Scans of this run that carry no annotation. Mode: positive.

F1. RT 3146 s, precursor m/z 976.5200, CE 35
#m/z  relative abundance [%]
918.7842  16
922.6262  28
929.4680  33
932.0877  26
938.9094  14
939.5596  14
943.1286  43
944.0825  35
945.3289  21
946.7712  20
951.1745  100
956.7647  56
957.8997  26
964.7021  37

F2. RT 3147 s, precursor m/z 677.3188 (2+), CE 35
#m/z  relative abundance [%]
515.4147  35
594.9717  57
636.4799  57
645.1696  67
659.2891  100
663.8498  38
706.4315  40
758.2370  37
853.2579  33
873.1259  52
874.3870  71
917.3132  33
1004.6584  56
1107.0698  44

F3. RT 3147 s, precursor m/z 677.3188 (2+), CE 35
#m/z  relative abundance [%]
506.1550  42
543.1563  13
595.9343  21
597.5421  33
622.8936  12
627.2141  13
659.2509  21
764.7891  36
809.5393  25
813.2966  14
853.2436  20
858.8896  17
949.9224  29
975.1478  100

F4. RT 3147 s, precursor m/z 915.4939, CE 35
#m/z  relative abundance [%]
441.2411  33
451.3499  16
540.3435  12
595.5952  11
738.9125  11
774.2873  97
781.2081  10
783.5744  35
790.5058  100
812.4891  9
840.6992  15
880.5361  40
891.0949  39
898.3450  63

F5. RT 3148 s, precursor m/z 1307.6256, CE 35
#m/z  relative abundance [%]
925.7272  21
969.6056  100
1027.6199  10
1122.0063  9
1139.1528  10
1188.7311  21
1199.3014  9
1230.6318  37
1242.6219  19
1249.1593  10
1274.3914  39
1281.8281  14
1286.8380  13
1292.5193  14

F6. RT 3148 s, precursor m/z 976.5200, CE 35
#m/z  relative abundance [%]
914.4141  17
922.7211  67
929.5335  33
931.9196  14
939.0235  46
939.8345  25
943.1590  35
944.1645  44
951.1620  100
956.7097  42
957.3365  22
958.3017  21
964.4623  30
965.3928  14

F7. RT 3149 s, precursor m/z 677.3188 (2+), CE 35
#m/z  relative abundance [%]
246.7941  14
432.5569  15
506.0170  23
515.0626  13
593.3839  29
634.5610  27
655.8370  15
659.2142  46
813.2145  49
814.1544  15
853.1668  13
975.0754  100
976.0198  26
976.6426  15

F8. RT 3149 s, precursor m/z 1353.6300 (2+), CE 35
#m/z  relative abundance [%]
1759.4730  14
1821.7023  30
1849.3591  15
1949.0189  12
1963.4437  26
1964.0604  26
1965.9271  37
1966.9211  36
1968.1005  56
1969.5500  23
1970.9773  100
1994.9158  67
1996.8353  45
1997.9591  34

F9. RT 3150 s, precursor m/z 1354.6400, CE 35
#m/z  relative abundance [%]
862.3045  31
891.8539  31
961.7793  55
1076.7970  100
1207.5129  15
1209.5398  28
1331.9943  12
1336.2922  72

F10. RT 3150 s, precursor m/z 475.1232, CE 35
#m/z  relative abundance [%]
271.0902  100

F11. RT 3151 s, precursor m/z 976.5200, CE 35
#m/z  relative abundance [%]
905.9492  18
929.3506  24
939.2433  31
940.4429  23
943.0209  30
946.8212  30
948.0757  24
950.9761  100
951.7449  42
952.3952  17
957.0019  57
958.0900  15
960.1668  17
964.5095  31

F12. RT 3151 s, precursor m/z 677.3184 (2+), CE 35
#m/z  relative abundance [%]
439.3315  4
506.0969  5
515.2993  4
610.9549  4
617.4196  5
633.0737  5
651.0866  4
659.3834  8
667.4952  5
813.2604  15
857.8084  4
957.4819  5
975.1122  100
1107.2417  8

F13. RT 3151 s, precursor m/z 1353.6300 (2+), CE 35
#m/z  relative abundance [%]
1827.2367  16
1871.1023  34
1876.8278  55
1891.7142  22
1925.5990  15
1937.1941  100
1958.4357  43
1971.7396  18
1980.3041  38
1981.2338  30
1988.1560  31
1994.9026  15
1995.8705  18
1997.4969  17

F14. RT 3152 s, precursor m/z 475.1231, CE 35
#m/z  relative abundance [%]
271.0574  100

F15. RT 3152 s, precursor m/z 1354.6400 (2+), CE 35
#m/z  relative abundance [%]
1834.5526  13
1871.0037  8
1891.2316  9
1920.6564  100
1931.5746  12
1951.5792  11
1967.1979  16
1978.4821  20
1980.0925  50
1985.7701  65
1987.9139  10
1991.8694  32
1995.0179  28
1996.5150  9

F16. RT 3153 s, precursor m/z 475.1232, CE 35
#m/z  relative abundance [%]
271.1060  100

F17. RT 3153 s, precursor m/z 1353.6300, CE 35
#m/z  relative abundance [%]
435.8387  29
878.1849  32
969.6255  27
1204.6139  15
1205.6946  83
1304.4041  16
1335.7295  14
1340.9930  100

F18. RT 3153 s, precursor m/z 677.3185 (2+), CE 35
#m/z  relative abundance [%]
244.3531  9
427.2149  8
445.6475  10
506.8401  14
585.0015  13
596.5656  32
606.1384  9
621.1027  19
633.1170  10
663.7819  39
814.1461  29
844.8766  24
975.2578  32
976.2191  100

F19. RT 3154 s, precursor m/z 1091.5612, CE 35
#m/z  relative abundance [%]
469.1968  13
566.6039  5
599.4419  12
704.3567  5
760.5125  18
885.7257  28
893.9886  15
1012.3672  40
1012.9824  5
1025.5399  12
1028.5510  17
1044.1309  53
1054.4829  13
1061.7332  100

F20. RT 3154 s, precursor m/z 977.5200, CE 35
#m/z  relative abundance [%]
459.3962  16
792.5760  61
889.7095  100
932.9565  24
958.7932  49

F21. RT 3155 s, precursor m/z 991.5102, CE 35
#m/z  relative abundance [%]
401.7260  100
419.7898  54
446.0482  48
455.5012  94
473.0622  59
497.6718  77
610.9518  60
648.0192  79
648.9473  57
724.2710  65
829.2098  66
970.9883  35
972.9027  36
973.6262  54

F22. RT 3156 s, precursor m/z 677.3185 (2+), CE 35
#m/z  relative abundance [%]
506.5897  47
516.3221  11
596.5937  14
646.4243  11
647.3411  34
659.9000  20
712.0158  10
799.7844  13
812.9897  24
877.6474  14
958.0659  40
975.3747  19
976.2498  100
1029.9104  15

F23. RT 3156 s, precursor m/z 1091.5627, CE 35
#m/z  relative abundance [%]
343.3313  28
677.1374  11
741.0687  25
773.9066  43
779.0040  24
781.5253  69
830.2925  26
871.0103  10
911.1331  14
941.6750  12
971.8676  100
974.3630  22
1023.7643  69
1073.4653  18

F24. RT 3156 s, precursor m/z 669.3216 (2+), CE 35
#m/z  relative abundance [%]
258.9874  30
352.3647  36
409.2712  76
417.2856  42
548.4775  57
577.3178  100
587.8745  75
615.2343  32
628.3534  40
636.9064  49
651.3107  30
850.6155  81
873.7004  80
975.2327  38

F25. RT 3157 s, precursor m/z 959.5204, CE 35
#m/z  relative abundance [%]
401.0320  28
485.5497  37
562.7166  36
615.4365  28
617.3207  21
637.9379  15
761.5224  33
837.9227  33
850.6708  28
867.5818  49
901.0302  25
905.2060  58
912.8244  100
915.7508  73

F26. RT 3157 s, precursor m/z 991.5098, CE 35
#m/z  relative abundance [%]
455.1505  33
473.3496  26
539.9054  53
613.6482  55
618.0437  29
631.4272  42
649.3058  30
788.1471  57
817.5507  42
829.1361  79
917.7524  100
957.6545  35
958.9657  43
970.8048  24

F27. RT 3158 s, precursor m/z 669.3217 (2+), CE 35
#m/z  relative abundance [%]
308.9571  21
326.9815  25
409.4036  25
512.3171  19
519.9070  14
541.2425  29
586.6042  28
587.5627  21
595.5778  49
615.5651  22
637.2052  100
651.2774  45
929.7842  32
960.2812  24

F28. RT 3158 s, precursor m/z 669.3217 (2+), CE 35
#m/z  relative abundance [%]
228.1275  57
409.9097  24
443.2085  24
507.1746  53
550.0584  60
585.1732  30
609.9250  100
625.6541  41
633.5977  27
638.4117  38
652.4627  33
903.0169  66
1133.8928  28
1140.1921  50

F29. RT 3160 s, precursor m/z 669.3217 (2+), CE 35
#m/z  relative abundance [%]
254.7554  72
489.0938  42
497.3249  57
507.3832  50
568.4683  38
581.6448  46
582.9340  54
595.9296  99
632.9197  92
637.1724  41
649.3412  57
651.3909  39
856.8486  100
971.1546  47

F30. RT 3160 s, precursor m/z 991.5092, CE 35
#m/z  relative abundance [%]
419.6611  48
437.3572  19
472.9299  25
624.7211  40
667.0353  43
740.6979  36
808.2303  22
814.8326  39
818.1285  24
829.4492  37
837.5387  34
842.4022  100
865.3700  25
919.1422  48

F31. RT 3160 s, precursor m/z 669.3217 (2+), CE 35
#m/z  relative abundance [%]
507.6338  11
515.2341  12
617.5493  16
623.0150  21
632.5822  12
634.2980  29
636.4412  15
637.1946  21
651.4832  11
725.6369  12
749.6128  100
753.9162  25
820.3631  27
1113.5012  24

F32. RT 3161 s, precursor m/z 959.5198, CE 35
#m/z  relative abundance [%]
356.1482  30
472.9067  14
586.1291  19
621.6675  32
699.6973  32
814.2397  48
873.5129  26
888.9041  84
914.2328  16
928.4686  39
936.4252  100
941.5087  96
942.5588  48
943.9033  73

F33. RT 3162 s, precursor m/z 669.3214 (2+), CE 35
#m/z  relative abundance [%]
421.4274  27
477.3331  28
507.9884  20
580.2668  32
592.3326  38
637.3223  64
646.6627  52
651.1551  100
652.4899  14
821.8887  30

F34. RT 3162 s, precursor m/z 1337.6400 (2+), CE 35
#m/z  relative abundance [%]
1843.6487  7
1922.7000  7
1927.3265  35
1945.0563  17
1950.7062  7
1962.9125  7
1971.4261  12
1978.1531  8
1980.0457  8
1981.7185  100
1985.7994  6
1988.2635  13
1990.8153  27
1997.4821  54

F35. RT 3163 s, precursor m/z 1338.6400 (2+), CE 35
#m/z  relative abundance [%]
1254.9072  8
1877.7126  29
1933.3312  25
1949.8660  15
1961.0397  22
1965.3546  13
1966.4108  10
1967.7957  42
1969.3243  22
1973.2117  34
1978.0082  14
1991.6117  12
1994.2849  100
1997.3121  19

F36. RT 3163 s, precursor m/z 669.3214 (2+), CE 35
#m/z  relative abundance [%]
273.3822  54
509.4108  55
595.5281  34
598.1689  30
617.3250  54
638.4661  100
639.6019  54
652.5218  74
715.4541  49
750.6810  37
751.7894  40
1101.7781  39
1126.8718  37
1208.3903  37

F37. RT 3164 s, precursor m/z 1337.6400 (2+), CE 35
#m/z  relative abundance [%]
1785.3026  6
1863.7787  12
1904.8102  11
1913.3942  21
1936.3097  100
1941.3585  17
1959.5248  18
1965.1495  23
1966.1073  23
1969.2092  11
1971.3136  9
1975.8088  19
1989.0033  57
1994.5559  19

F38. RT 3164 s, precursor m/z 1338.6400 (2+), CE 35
#m/z  relative abundance [%]
1920.8064  9
1926.7799  65
1928.0784  16
1934.3123  11
1946.6306  20
1957.1248  12
1959.1091  100
1969.9017  94
1974.4569  18
1975.8180  10
1980.4313  17
1984.7059  11
1998.6947  35
1999.9764  51

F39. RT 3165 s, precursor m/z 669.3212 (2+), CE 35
#m/z  relative abundance [%]
330.0167  22
508.5628  56
535.4058  37
551.8139  35
560.3398  29
597.5060  46
626.5357  21
641.5061  46
652.0541  34
695.2245  100
850.8229  29
951.4326  71
958.2205  17
1193.3665  32

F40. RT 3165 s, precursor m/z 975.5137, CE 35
#m/z  relative abundance [%]
364.2808  51
431.2057  39
440.2653  96
458.2883  40
615.5603  26
616.3942  34
634.7230  43
647.5677  28
814.3458  79
815.4671  47
909.4960  59
915.2684  93
930.9729  36
955.6887  100

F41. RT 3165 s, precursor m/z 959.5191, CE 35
#m/z  relative abundance [%]
439.3958  13
617.5677  27
631.0595  24
634.2852  23
642.4048  48
741.7073  42
837.3765  21
853.8018  21
899.1608  51
929.3018  15
936.8213  100
942.0713  73
943.5349  87
948.9684  62

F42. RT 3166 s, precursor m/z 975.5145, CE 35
#m/z  relative abundance [%]
813.1279  25
918.1414  33
922.5345  35
928.2173  31
929.0980  30
942.1467  75
944.1133  26
945.9096  37
946.7173  24
950.1971  99
951.2188  25
956.4200  57
957.5724  28
963.7102  100

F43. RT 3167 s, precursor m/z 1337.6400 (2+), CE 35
#m/z  relative abundance [%]
1825.2242  9
1874.9559  11
1877.9753  10
1909.4423  34
1954.9207  9
1961.1117  9
1969.6368  12
1977.6708  100
1982.1757  20
1986.4708  11
1988.0714  21
1989.1711  85
1990.1466  42
1994.5680  10

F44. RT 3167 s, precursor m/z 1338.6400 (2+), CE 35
#m/z  relative abundance [%]
1702.5840  14
1866.7679  14
1919.5321  39
1920.1497  12
1923.5939  15
1934.1077  15
1948.7458  20
1957.8875  12
1959.9427  25
1981.9108  64
1983.2346  100
1988.9086  15
1997.6569  29
1998.3446  42

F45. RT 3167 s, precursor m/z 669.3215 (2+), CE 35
#m/z  relative abundance [%]
223.7766  30
373.3024  20
458.9700  100
511.3091  44
528.6873  79
535.5421  64
564.4849  73
583.5467  54
592.4451  82
597.3393  49
610.3903  80
638.0810  58
959.5813  54
1194.2147  50

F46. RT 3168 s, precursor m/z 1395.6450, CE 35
#m/z  relative abundance [%]
553.5765  25
1345.2446  38
1376.7267  95
1386.9390  100

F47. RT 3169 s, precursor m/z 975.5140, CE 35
#m/z  relative abundance [%]
457.2983  18
615.4935  56
651.2178  25
813.3978  24
916.9839  28
928.8764  16
937.8503  36
938.5269  20
942.3671  23
943.6245  33
950.5211  100
951.3467  31
956.3304  38
963.3917  29

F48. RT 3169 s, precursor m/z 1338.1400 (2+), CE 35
#m/z  relative abundance [%]
1823.0481  32
1882.1018  33
1932.7980  18
1940.7450  33
1946.7454  24
1952.5291  60
1962.0095  24
1968.1615  24
1976.9056  38
1979.4071  59
1983.9344  39
1987.2804  38
1992.1052  100
1999.6749  45

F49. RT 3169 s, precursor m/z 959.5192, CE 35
#m/z  relative abundance [%]
322.2061  16
521.2915  26
600.2955  23
631.3475  15
664.5462  41
863.8793  15
877.0262  21
914.2247  31
925.3621  22
931.6506  62
936.3799  66
941.9089  100
943.4824  35
945.4589  48

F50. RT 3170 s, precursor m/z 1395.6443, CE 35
#m/z  relative abundance [%]
521.9580  7
1068.8280  35
1197.2554  56
1366.9535  100

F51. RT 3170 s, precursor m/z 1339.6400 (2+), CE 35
#m/z  relative abundance [%]
1321.2849  10
1843.4628  4
1874.7584  7
1890.5447  5
1897.9923  4
1914.5935  4
1920.7791  11
1923.6238  5
1943.6432  10
1953.3160  5
1960.2180  9
1977.9977  100
1988.9491  4
1993.0745  23

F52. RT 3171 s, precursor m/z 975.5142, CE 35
#m/z  relative abundance [%]
457.3876  36
615.2615  45
813.1804  39
928.7129  66
929.3878  21
933.3087  20
937.2421  31
939.3124  24
942.8419  39
949.1011  25
950.3384  63
951.1262  69
956.1682  100
966.2212  26

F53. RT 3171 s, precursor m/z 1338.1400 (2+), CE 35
#m/z  relative abundance [%]
1824.1149  96
1906.6957  23
1931.4680  35
1952.1516  39
1957.5565  14
1962.7278  78
1963.6967  17
1968.9806  34
1976.3693  56
1977.2937  17
1980.4773  75
1987.3009  28
1990.7468  100
1999.3246  27

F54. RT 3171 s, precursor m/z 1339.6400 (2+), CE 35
#m/z  relative abundance [%]
1909.1259  13
1925.4677  24
1934.8915  56
1937.9597  14
1943.3580  49
1957.4918  22
1966.0778  19
1979.0616  20
1981.2040  14
1984.1302  30
1985.5692  63
1987.3977  17
1992.7668  71
1999.5315  100

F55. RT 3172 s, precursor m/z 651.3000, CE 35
#m/z  relative abundance [%]
436.3494  15
462.1378  11
480.1115  8
494.2109  92
559.1570  4
583.2812  4
591.2940  4
601.2493  9
615.2559  22
618.8227  7
619.4232  100
633.1705  6

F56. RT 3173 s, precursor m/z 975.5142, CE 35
#m/z  relative abundance [%]
346.3127  18
404.3466  11
456.8069  16
615.5641  19
616.3090  14
813.8862  39
875.0699  18
924.3636  44
929.4133  31
940.0712  100
951.0405  19
954.7073  13
956.9819  70
961.8619  25

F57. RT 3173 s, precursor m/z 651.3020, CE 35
#m/z  relative abundance [%]
436.2728  11
462.1533  8
480.1124  7
494.2325  86
559.3160  3
575.2635  4
583.2571  3
591.2990  4
601.2449  10
615.3469  16
619.3751  100
633.3205  6

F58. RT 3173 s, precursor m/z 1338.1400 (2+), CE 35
#m/z  relative abundance [%]
1779.4916  5
1903.9207  6
1911.7513  3
1927.0497  3
1935.9559  7
1943.1442  15
1961.6678  3
1964.5281  100
1967.2024  9
1969.3860  9
1976.3020  12

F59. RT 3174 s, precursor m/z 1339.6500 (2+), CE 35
#m/z  relative abundance [%]
1757.0477  9
1860.4918  20
1887.8390  10
1930.7311  14
1950.9611  19
1957.3097  77
1959.8484  10
1972.1984  100
1984.3705  30
1985.7096  14
1988.6674  19
1996.3829  12
1997.7435  69
1999.8967  67

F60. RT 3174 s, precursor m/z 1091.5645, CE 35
#m/z  relative abundance [%]
464.3986  43
542.2949  62
783.5784  100
915.6396  74
961.0923  76

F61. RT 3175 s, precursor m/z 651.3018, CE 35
#m/z  relative abundance [%]
337.2538  3
436.3518  11
462.2545  8
480.2114  9
494.2270  73
583.2769  4
591.3715  4
601.3151  9
615.2508  16
619.2552  100
633.2192  4

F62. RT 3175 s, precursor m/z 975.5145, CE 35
#m/z  relative abundance [%]
457.4888  32
458.3172  10
580.5763  9
599.7266  21
615.3791  24
616.3049  38
633.1817  12
634.3249  16
688.3011  48
704.0539  18
879.5380  100
901.2416  11
918.5628  73

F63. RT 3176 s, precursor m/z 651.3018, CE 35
#m/z  relative abundance [%]
436.2598  5
437.2733  8
462.1534  6
463.1823  9
481.1726  6
494.2518  25
495.1924  60
584.3820  4
592.3224  6
602.3735  9
616.3863  16
619.3322  21
620.3021  100
634.1947  4

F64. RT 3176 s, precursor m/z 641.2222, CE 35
#m/z  relative abundance [%]
255.1728  100
605.1451  5
623.1957  28

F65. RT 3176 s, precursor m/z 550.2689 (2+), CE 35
#m/z  relative abundance [%]
185.0748  14
216.2906  10
379.1625  34
387.5012  19
449.3039  12
459.8370  19
469.0375  100
531.5690  68
532.4836  77
541.8364  12
657.8392  12
701.3747  15
811.1577  35
821.3095  16

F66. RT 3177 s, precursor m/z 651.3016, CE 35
#m/z  relative abundance [%]
436.1988  5
437.3718  9
462.1970  6
463.2310  6
481.0299  4
494.2407  21
495.2101  56
584.3054  5
592.4775  3
602.3198  7
616.3333  14
619.3776  22
620.3089  100
634.2311  4

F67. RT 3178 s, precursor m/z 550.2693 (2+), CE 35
#m/z  relative abundance [%]
379.2005  73
387.0694  32
388.0641  52
388.8241  16
459.9980  14
469.1567  83
497.0090  15
518.9467  25
531.3069  15
532.4105  100
533.1703  28
597.9729  26
636.3188  15
811.1528  22

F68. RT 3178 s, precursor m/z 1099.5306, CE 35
#m/z  relative abundance [%]
363.6763  63
400.8170  30
493.3474  15
591.3972  28
704.2683  23
853.0488  16
875.3252  21
909.2328  60
969.5903  100
1028.3843  37
1036.6455  45
1091.9565  54

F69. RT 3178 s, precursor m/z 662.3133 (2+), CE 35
#m/z  relative abundance [%]
333.0015  56
496.9704  62
511.2880  30
519.4821  29
548.7059  100
572.4686  57
612.1297  41
642.8992  42
648.9675  30
675.1884  44
754.8317  33
771.5822  29
997.1483  45
1123.8358  48

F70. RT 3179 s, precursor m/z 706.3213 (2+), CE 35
#m/z  relative abundance [%]
518.2822  7
519.2659  8
549.2051  9
614.4326  21
633.7597  7
645.3472  32
646.3438  80
656.1683  18
661.4748  9
673.1092  43
674.3745  100
675.5088  7
808.2459  11
826.0477  17

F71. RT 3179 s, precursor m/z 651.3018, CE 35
#m/z  relative abundance [%]
436.3041  7
437.2750  10
463.1801  8
480.1376  4
481.2065  6
494.3951  28
495.2694  45
584.4069  4
592.3530  4
602.3685  8
616.3166  11
619.4536  30
620.3113  100
634.3680  5

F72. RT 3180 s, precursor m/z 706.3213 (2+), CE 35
#m/z  relative abundance [%]
517.1866  9
518.0809  6
548.9276  14
550.1039  6
614.4426  13
646.3587  68
647.3464  23
674.2670  100
675.2559  59
688.4487  8
780.2025  7
809.3807  14
951.0096  10
991.0643  22

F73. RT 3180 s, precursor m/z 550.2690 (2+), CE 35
#m/z  relative abundance [%]
233.1918  10
363.1782  8
379.0983  29
387.9470  15
397.1424  35
455.7008  8
460.0222  15
469.1381  100
486.6529  10
520.3684  10
532.2739  74
581.3648  17
743.0239  10
811.0350  9

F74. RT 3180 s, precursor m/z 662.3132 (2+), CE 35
#m/z  relative abundance [%]
439.7815  32
531.9362  47
538.6495  31
557.8939  36
586.2682  56
605.2377  51
616.2852  100
617.3996  41
627.2592  32
630.1991  74
832.8959  47
891.8638  57
919.4243  28
1051.5465  41

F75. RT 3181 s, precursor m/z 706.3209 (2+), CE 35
#m/z  relative abundance [%]
517.8055  15
548.2538  23
549.1718  21
613.1981  21
614.1441  10
645.2782  72
646.2356  90
655.3193  11
673.2571  100
674.2491  98
675.4041  15
687.3965  13
688.2116  9
842.0500  7

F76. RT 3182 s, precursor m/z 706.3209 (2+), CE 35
#m/z  relative abundance [%]
517.3599  6
548.7805  13
550.3636  11
614.2148  11
615.3054  35
645.2335  8
646.2296  64
647.3051  25
670.2626  5
674.3460  100
675.2689  40
902.9382  13
991.1497  33
1123.3535  8

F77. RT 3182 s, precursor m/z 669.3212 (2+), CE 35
#m/z  relative abundance [%]
462.3357  24
512.2754  31
544.7275  45
609.1126  28
631.6207  28
635.4854  30
651.3140  83
659.9576  38
701.1072  31
779.5329  100
813.5029  28
895.1813  44
936.1777  70
1029.6421  37

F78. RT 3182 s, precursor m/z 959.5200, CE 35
#m/z  relative abundance [%]
422.9948  39
423.6711  25
439.3568  27
581.5688  75
599.4291  100
603.5147  23
616.9089  30
770.4328  20
791.1791  39
861.1407  35
929.5782  23
936.9905  19
941.2478  68
944.0967  19

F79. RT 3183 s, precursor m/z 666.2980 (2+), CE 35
#m/z  relative abundance [%]
318.9553  45
468.9651  58
509.9008  39
511.7601  34
563.3260  30
593.1816  38
629.1059  35
633.3813  40
634.2814  45
647.4679  27
648.2648  100
650.5801  34
750.7581  51
937.1391  29

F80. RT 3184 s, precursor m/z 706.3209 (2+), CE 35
#m/z  relative abundance [%]
547.5292  7
548.1887  25
549.3713  9
559.2651  5
613.2943  11
614.3118  14
633.7877  8
645.2706  68
646.3159  56
655.2911  6
673.3022  100
674.2839  58
692.4966  6
779.2792  9

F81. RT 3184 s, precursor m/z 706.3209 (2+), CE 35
#m/z  relative abundance [%]
452.7812  15
544.4193  7
549.0558  36
614.3555  22
646.1990  92
647.0278  19
656.3018  8
674.0823  78
675.3309  70
689.1499  8
829.1132  8
942.2664  8
991.1497  100
1123.1566  13

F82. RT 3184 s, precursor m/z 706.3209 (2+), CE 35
#m/z  relative abundance [%]
532.1310  6
549.2951  11
549.9919  10
550.6910  13
613.6308  12
614.3519  16
645.4933  18
646.3005  63
647.1794  19
656.3284  8
674.3099  100
675.2728  60
688.4385  10
803.1982  8

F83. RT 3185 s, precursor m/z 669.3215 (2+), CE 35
#m/z  relative abundance [%]
297.2422  46
344.7710  52
397.1069  31
426.3029  34
556.7426  31
569.5947  36
601.0067  48
633.3412  30
637.4144  84
659.9067  100
690.2990  45
749.2302  30
813.2302  85
1010.6058  36

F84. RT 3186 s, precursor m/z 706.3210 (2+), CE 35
#m/z  relative abundance [%]
347.2876  18
460.8719  40
520.2548  16
536.4294  19
549.4072  20
615.1984  39
625.7209  18
647.3101  25
658.2474  24
670.2988  16
674.5326  89
675.3694  100
689.3567  44
974.9621  35

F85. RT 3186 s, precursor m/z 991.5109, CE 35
#m/z  relative abundance [%]
455.4780  46
473.2557  43
595.6571  28
626.7074  31
631.2496  47
648.9172  100
649.7039  29
667.4290  26
809.1478  19
810.6606  40
828.9397  70
846.6707  31
888.1364  45
935.3496  26

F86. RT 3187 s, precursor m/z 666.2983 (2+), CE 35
#m/z  relative abundance [%]
336.8915  25
415.0655  30
525.4375  24
529.1871  22
593.1353  44
628.8157  30
629.7573  24
630.4635  25
634.3584  50
646.8300  17
648.2650  100
679.4493  20
766.0233  19
937.4854  18

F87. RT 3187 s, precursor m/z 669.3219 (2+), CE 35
#m/z  relative abundance [%]
297.2909  49
330.1171  29
341.4244  70
408.0269  35
417.0172  30
441.5091  47
455.5623  28
570.1645  83
580.3365  34
637.5964  88
657.2234  100
812.8541  37
817.4346  33
1133.1128  30

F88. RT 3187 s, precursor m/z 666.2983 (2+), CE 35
#m/z  relative abundance [%]
338.2532  16
423.7190  12
469.0283  33
503.0699  100
530.2063  11
593.1700  95
630.2961  28
635.4792  11
648.0382  42
775.2441  13
847.3183  60
937.2552  12
1022.9186  47
1205.0131  12

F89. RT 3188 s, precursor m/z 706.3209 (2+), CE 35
#m/z  relative abundance [%]
549.2149  19
614.3896  17
615.4221  31
616.4939  15
633.8142  17
646.1771  76
647.2194  22
671.3257  19
674.3862  79
675.2386  100
688.7678  30
689.4950  24
991.1862  36
992.1818  73

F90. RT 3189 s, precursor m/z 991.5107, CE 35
#m/z  relative abundance [%]
339.1741  38
437.4273  33
455.3446  23
473.0964  37
595.5712  26
613.2371  100
631.2742  31
649.2133  72
832.5446  49
948.7273  25
959.1895  51
971.0546  28
973.5540  25
977.2322  62

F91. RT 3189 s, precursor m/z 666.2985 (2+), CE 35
#m/z  relative abundance [%]
301.3538  21
503.0674  41
510.1536  18
542.0629  20
593.0972  25
598.2607  21
630.1927  100
634.3958  42
647.6291  39
648.4062  86
650.6442  34
738.2129  55
998.0079  24
1023.1719  22

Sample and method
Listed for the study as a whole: food metagenome, blank sample
Mass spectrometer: LTQ-FT (Thermo Fisher Scientific)
Run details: organism: food metagenome; food: Tofu
Study: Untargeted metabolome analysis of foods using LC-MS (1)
